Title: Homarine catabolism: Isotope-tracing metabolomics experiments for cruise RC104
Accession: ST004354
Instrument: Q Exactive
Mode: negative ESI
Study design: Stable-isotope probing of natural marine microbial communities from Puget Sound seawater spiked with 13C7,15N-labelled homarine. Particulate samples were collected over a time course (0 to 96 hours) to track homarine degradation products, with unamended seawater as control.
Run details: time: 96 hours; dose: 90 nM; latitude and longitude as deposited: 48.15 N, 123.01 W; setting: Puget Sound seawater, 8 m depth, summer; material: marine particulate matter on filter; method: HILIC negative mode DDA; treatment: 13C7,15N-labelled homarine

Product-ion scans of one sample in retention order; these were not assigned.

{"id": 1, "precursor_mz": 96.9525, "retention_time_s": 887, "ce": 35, "mz": [79.956], "int": [100]}

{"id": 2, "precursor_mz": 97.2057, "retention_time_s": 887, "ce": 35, "mz": [79.956], "int": [100]}

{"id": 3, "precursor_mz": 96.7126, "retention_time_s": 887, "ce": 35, "mz": [79.956], "int": [100]}

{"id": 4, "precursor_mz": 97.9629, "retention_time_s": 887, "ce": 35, "mz": [80.956, 80.960, 81.952, 97.963], "int": [23, 3, 6, 100]}

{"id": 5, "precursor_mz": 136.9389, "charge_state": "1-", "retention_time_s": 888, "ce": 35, "mz": [136.939], "int": [100]}

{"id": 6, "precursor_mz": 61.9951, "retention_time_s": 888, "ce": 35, "mz": [61.987, 61.995], "int": [100, 31]}

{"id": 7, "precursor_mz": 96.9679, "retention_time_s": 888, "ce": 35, "mz": [79.956], "int": [100]}

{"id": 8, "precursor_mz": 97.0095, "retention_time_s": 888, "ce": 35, "mz": [79.956], "int": [100]}

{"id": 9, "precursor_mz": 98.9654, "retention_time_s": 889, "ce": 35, "mz": [81.952, 98.963], "int": [21, 100]}

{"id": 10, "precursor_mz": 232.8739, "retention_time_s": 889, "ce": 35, "mz": [96.959, 152.917, 170.927, 232.874], "int": [34, 100, 8, 49]}

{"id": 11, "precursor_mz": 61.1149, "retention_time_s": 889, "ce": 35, "mz": [60.992], "int": [100]}

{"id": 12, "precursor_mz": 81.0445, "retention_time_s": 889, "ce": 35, "mz": [64.018, 65.013, 77.063, 78.958, 81.045], "int": [6, 18, 1, 2, 100]}
